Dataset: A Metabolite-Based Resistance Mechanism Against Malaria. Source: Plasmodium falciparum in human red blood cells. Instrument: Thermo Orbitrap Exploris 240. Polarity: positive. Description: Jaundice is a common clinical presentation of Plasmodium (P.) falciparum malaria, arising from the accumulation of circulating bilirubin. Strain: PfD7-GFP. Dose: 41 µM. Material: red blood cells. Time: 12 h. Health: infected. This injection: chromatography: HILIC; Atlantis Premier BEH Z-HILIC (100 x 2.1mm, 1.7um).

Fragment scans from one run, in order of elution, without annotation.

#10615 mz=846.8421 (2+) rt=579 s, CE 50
peaks = [(587.2403, 19), (527.5493, 23), (265.8783, 20), (261.0880, 77), (259.3071, 22), (239.1066, 100)]

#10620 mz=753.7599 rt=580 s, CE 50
peaks = [(515.1534, 5), (443.1399, 2), (278.0642, 7), (277.1018, 2), (277.0615, 100)]

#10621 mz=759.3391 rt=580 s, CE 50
peaks = [(283.0695, 100), (261.0884, 17), (239.1057, 39), (126.9297, 14), (121.8601, 14)]

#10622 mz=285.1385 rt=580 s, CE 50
peaks = [(241.1042, 91), (240.1105, 100), (239.1066, 24), (153.9942, 21), (131.1180, 26), (94.0110, 23)]

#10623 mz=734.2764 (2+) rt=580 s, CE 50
peaks = [(1230.7748, 24), (1065.0826, 25), (852.3336, 28), (622.0298, 30), (517.1526, 36), (516.1491, 29), (515.1537, 59), (277.0531, 89), (261.0885, 33), (240.1094, 31), (239.1062, 100)]

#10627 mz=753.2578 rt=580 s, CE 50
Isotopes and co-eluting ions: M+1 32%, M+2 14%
peaks = [(515.1536, 6), (277.1022, 2), (277.0615, 100)]

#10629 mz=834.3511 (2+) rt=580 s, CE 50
peaks = [(241.1017, 8), (240.1079, 17), (239.1058, 100)]

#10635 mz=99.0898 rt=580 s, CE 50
peaks = [(99.0920, 100), (58.5605, 59), (50.9343, 65), (49.7149, 62)]

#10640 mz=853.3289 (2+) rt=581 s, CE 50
peaks = [(279.0604, 14), (277.0624, 44), (275.5650, 11), (252.8009, 16), (239.1057, 100)]

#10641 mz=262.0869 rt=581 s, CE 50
peaks = [(262.0906, 100), (242.7559, 3), (172.7923, 3), (158.1371, 9), (53.0027, 3)]

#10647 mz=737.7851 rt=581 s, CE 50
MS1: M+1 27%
peaks = [(262.0907, 6), (261.0878, 100), (157.1335, 4)]

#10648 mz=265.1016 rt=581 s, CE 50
peaks = [(247.0919, 100), (192.2410, 5), (114.0718, 20), (70.0368, 5)]

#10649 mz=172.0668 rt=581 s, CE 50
peaks = [(165.7752, 17), (127.4683, 17), (107.0649, 17), (105.4478, 16), (94.1855, 20), (90.4422, 20), (80.8076, 17), (77.0273, 100), (74.4048, 18), (61.7494, 18), (60.0566, 52), (40.3249, 16)]

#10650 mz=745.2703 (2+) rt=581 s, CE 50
peaks = [(1015.8742, 45), (689.2981, 47), (643.9262, 44), (526.1073, 39), (261.0874, 100), (243.5132, 41), (154.7044, 49)]

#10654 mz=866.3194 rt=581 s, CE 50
peaks = [(787.9454, 89), (719.3495, 99), (469.0988, 92), (298.1916, 100), (277.0603, 93)]

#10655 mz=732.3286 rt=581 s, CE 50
peaks = [(674.7740, 100), (229.4299, 79), (185.9963, 85), (130.3065, 81), (122.5901, 75), (118.0933, 77)]

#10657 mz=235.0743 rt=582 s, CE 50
peaks = [(235.0742, 67), (196.4440, 30), (126.0789, 100), (123.2967, 26), (85.8393, 31), (66.3537, 25), (52.8401, 26)]

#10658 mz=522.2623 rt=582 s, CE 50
peaks = [(364.1978, 85), (349.8031, 93), (228.4126, 100), (79.7651, 95)]

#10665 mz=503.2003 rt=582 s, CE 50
peaks = [(265.1028, 6), (247.0920, 100), (239.1054, 36), (221.0941, 5), (169.1109, 4), (114.0726, 4), (82.0953, 4), (75.0766, 4), (68.9643, 4)]

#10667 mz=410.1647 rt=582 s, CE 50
peaks = [(239.1057, 100), (120.5150, 17), (111.3116, 19), (109.3689, 19), (86.4870, 17), (73.0936, 17), (50.2646, 19)]

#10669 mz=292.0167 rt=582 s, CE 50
peaks = [(287.4362, 24), (262.0064, 100), (233.9771, 21), (129.6661, 21), (121.9388, 22), (89.6626, 22), (82.5786, 21)]

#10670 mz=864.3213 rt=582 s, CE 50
peaks = [(843.0509, 16), (505.8017, 15), (277.0634, 41), (261.0878, 100)]

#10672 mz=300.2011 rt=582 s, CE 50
peaks = [(225.3961, 84), (168.9564, 86), (142.3109, 89), (94.2761, 100), (72.3174, 85), (51.5605, 82)]

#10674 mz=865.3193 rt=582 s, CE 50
peaks = [(277.0613, 33), (261.0879, 100), (188.8264, 26), (165.2458, 24), (156.7209, 23), (137.5495, 19)]

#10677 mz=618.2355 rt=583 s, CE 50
peaks = [(384.0352, 86), (256.3445, 94), (175.4196, 89), (105.6586, 79), (87.4033, 99), (86.6563, 100), (71.3298, 80)]

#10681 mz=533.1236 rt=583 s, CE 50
peaks = [(337.0505, 7), (296.0237, 100), (295.0247, 10), (294.0083, 3), (265.9763, 3), (235.9655, 3)]

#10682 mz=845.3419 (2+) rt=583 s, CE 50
peaks = [(553.7814, 9), (499.1856, 10), (412.3674, 9), (304.4756, 9), (261.0875, 85), (244.5278, 8), (240.1093, 11), (239.1065, 100)]

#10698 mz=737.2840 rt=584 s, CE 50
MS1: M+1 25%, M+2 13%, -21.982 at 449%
peaks = [(261.0877, 100), (157.1333, 4)]

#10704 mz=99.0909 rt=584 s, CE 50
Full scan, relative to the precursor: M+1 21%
peaks = [(65.4774, 92), (64.9241, 100), (56.4587, 97), (52.9240, 88), (52.9029, 77), (52.1575, 99)]

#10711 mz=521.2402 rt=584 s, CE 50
peaks = [(304.4249, 90), (238.4960, 88), (188.6679, 88), (137.8674, 80), (118.2788, 85), (74.9468, 100), (74.8444, 83)]

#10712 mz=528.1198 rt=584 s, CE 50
peaks = [(291.0312, 72), (290.0219, 56), (260.0118, 100), (90.9752, 50)]

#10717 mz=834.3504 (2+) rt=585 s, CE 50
peaks = [(1524.0795, 3), (477.2038, 3), (471.0527, 2), (240.1067, 3), (239.1368, 4), (239.1058, 100), (228.4320, 2), (174.2274, 2)]

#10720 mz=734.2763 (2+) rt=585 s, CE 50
peaks = [(1445.6675, 8), (974.7625, 8), (814.8093, 8), (515.1499, 65), (462.7357, 7), (433.1000, 7), (377.2797, 8), (338.9844, 7), (318.0795, 9), (295.0656, 9), (279.2796, 7), (277.0529, 65), (240.1076, 7), (239.1058, 100)]

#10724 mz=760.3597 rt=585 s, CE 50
peaks = [(715.5018, 22), (262.6102, 23), (239.1069, 100), (152.6560, 25), (96.9797, 21)]

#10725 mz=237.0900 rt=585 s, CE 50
peaks = [(192.0573, 29), (164.3761, 23), (128.0941, 100), (97.0762, 70), (61.7290, 15)]

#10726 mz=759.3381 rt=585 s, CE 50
peaks = [(716.2077, 28), (715.1130, 26), (516.9562, 27), (506.4419, 27), (283.0697, 100), (239.1058, 62), (142.1684, 24)]

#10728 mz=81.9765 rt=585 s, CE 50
peaks = [(57.7949, 83), (56.4596, 88), (48.6521, 87), (45.9649, 84), (45.6292, 100), (43.8474, 100)]

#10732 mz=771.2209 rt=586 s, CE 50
peaks = [(533.1236, 31), (336.0541, 8), (295.0253, 100), (293.0106, 5), (264.9793, 4), (201.0170, 2)]

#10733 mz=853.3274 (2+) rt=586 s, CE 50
peaks = [(1583.0940, 4), (1038.6210, 4), (707.6426, 4), (515.1520, 15), (404.0918, 4), (389.3543, 4), (277.0605, 53), (239.1061, 100), (228.9147, 4), (180.0187, 4), (160.0115, 4)]

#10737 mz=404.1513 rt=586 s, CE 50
peaks = [(282.1559, 26), (239.1068, 100), (125.8130, 24), (112.8975, 27), (87.4575, 25), (68.4407, 26), (52.6280, 28)]

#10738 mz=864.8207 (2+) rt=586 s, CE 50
peaks = [(277.0619, 55), (261.0877, 100), (240.0966, 10), (216.3785, 9), (162.6605, 10)]

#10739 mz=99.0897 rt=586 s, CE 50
peaks = [(84.8369, 100), (61.6422, 94), (55.7070, 91), (52.8733, 91)]

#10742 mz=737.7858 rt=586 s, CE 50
peaks = [(262.0904, 6), (261.0876, 100), (157.1334, 4)]

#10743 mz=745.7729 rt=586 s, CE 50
peaks = [(277.0622, 50), (261.0880, 100), (83.5407, 30)]

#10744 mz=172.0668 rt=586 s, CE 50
peaks = [(168.3699, 45), (168.1938, 45), (102.8238, 47), (93.5612, 50), (93.4094, 47), (77.0274, 100), (72.6920, 47), (67.0541, 49)]

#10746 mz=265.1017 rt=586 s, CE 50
peaks = [(247.0916, 100), (222.2458, 4), (114.0724, 17), (70.0651, 6)]

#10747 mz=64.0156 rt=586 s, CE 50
peaks = [(61.7185, 94), (60.2323, 80), (58.9876, 72), (57.9032, 86), (57.5122, 89), (54.5247, 80), (54.2440, 84), (50.9495, 87), (50.2410, 90), (48.7803, 83), (48.6631, 87), (48.5424, 84), (47.5920, 100), (44.1906, 92), (43.1339, 94), (42.9459, 73), (42.0526, 97), (42.0167, 81), (41.4315, 87), (40.7996, 94), (40.3447, 97), (40.1249, 88)]

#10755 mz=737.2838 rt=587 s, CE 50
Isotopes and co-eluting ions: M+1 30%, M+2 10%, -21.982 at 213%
peaks = [(263.0845, 38), (262.0908, 17), (261.0877, 100), (157.1335, 6)]

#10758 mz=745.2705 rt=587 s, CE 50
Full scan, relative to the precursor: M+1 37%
peaks = [(404.5314, 23), (277.0613, 78), (261.0887, 100), (129.7022, 27), (117.1128, 27), (87.4271, 25), (85.4971, 23)]

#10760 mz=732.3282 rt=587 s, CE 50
peaks = [(614.6698, 99), (367.9985, 79), (254.7219, 100), (157.4153, 71)]

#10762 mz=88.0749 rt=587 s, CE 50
peaks = [(88.0755, 100), (70.0652, 62), (43.0180, 20)]

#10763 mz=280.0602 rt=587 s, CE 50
peaks = [(154.1965, 70), (71.9711, 68), (70.0650, 92), (58.0652, 100), (51.9507, 72)]

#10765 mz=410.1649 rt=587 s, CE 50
peaks = [(192.1003, 86), (139.1198, 91), (77.8199, 84), (53.9492, 93), (52.4347, 100)]

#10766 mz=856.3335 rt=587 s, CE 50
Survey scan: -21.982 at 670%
peaks = [(297.5959, 21), (296.8049, 21), (261.0889, 100), (232.8687, 20), (176.4767, 21), (176.4318, 22)]

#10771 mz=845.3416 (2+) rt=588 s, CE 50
peaks = [(1384.2295, 21), (740.7795, 20), (261.0874, 82), (239.1064, 100), (164.1046, 18)]

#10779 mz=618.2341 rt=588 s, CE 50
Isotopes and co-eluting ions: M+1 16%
peaks = [(360.7988, 46), (328.1043, 40), (261.0885, 100), (115.8478, 37)]

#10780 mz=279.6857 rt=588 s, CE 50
peaks = [(279.6849, 63), (206.1524, 63), (132.7404, 53), (78.6148, 56), (58.0652, 100), (51.2936, 49)]

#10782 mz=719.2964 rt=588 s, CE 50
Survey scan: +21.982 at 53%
peaks = [(363.9062, 47), (305.5164, 46), (239.1069, 100), (228.4177, 61), (98.1558, 43), (89.7277, 48)]

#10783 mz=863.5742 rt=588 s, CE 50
peaks = [(681.1782, 61), (540.4004, 60), (357.9232, 49), (286.8440, 52), (261.0885, 100)]

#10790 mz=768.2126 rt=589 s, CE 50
peaks = [(733.8551, 33), (714.7454, 34), (647.8187, 33), (530.1224, 46), (292.0282, 100)]

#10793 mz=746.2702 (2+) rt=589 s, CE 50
peaks = [(702.7678, 51), (494.4446, 45), (414.6445, 54), (261.0879, 100), (164.8792, 46)]

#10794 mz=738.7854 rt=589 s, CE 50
peaks = [(263.0840, 13), (262.0908, 35), (261.0879, 100), (157.1335, 4)]

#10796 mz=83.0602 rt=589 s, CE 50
peaks = [(83.0602, 23), (42.0338, 100)]
